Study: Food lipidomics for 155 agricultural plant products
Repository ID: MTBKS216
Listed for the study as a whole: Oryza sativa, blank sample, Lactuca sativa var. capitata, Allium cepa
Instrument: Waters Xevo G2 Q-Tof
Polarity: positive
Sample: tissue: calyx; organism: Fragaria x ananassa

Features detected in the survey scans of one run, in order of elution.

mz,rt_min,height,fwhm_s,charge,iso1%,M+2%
665.618,6.98,1.4e3,5,-,-,-
666.628,6.98,1.2e3,3,-,-,-
943.731,6.98,1.0e3,1,-,-,-
410.380,6.98,8.6e2,6,-,-,-
688.625,6.98,7.2e2,2,-,-,-
577.566,6.98,4.8e2,4,-,-,-
640.607,6.98,4.4e2,2,-,-,-
825.726,6.98,4.2e2,2,-,-,-
129.104,6.98,3.5e2,5,-,-,-
397.383,6.98,1.6e3,3,-,-,-
668.653,6.98,8.8e2,3,1,60,-
813.691,6.98,7.3e2,3,-,-,-
696.637,6.98,5.6e2,2,1,51,-
912.750,6.98,5.3e2,3,-,-,-
763.637,6.98,4.3e2,2,-,-,-
649.576,6.98,3.9e2,3,-,-,-
876.708,6.98,1.2e3,4,-,-,-
654.641,6.98,1.0e3,4,-,-,-
849.724,6.98,9.6e2,6,-,-,-
735.707,6.98,7.9e2,4,-,-,-
682.631,6.98,6.9e2,2,-,-,-
591.557,6.98,5.4e2,5,-,-,-
396.374,6.98,4.0e2,5,-,-,-
891.700,6.98,3.9e2,3,-,-,-
125.109,6.98,3.9e2,3,-,-,-
778.517,6.98,3.4e2,4,-,-,-
847.268,6.99,7.5e2,2,-,-,-
888.699,6.99,6.3e2,5,-,-,-
736.725,6.99,5.2e2,3,-,-,-
602.554,7.00,1.2e3,1,-,-,-
631.561,7.00,1.1e3,3,-,-,-
1468.006,7.00,5.8e2,7,-,-,-
841.740,7.00,3.8e2,3,-,-,-
673.584,7.00,1.6e3,2,-,-,-
877.703,7.00,7.4e2,4,-,-,-
848.292,7.00,6.8e2,2,-,-,-
167.036,7.00,3.6e2,5,-,-,-
598.584,7.01,1.8e3,3,1,56,-
668.641,7.01,1.1e3,3,-,-,-
1010.848,7.01,8.8e2,7,1,53,-
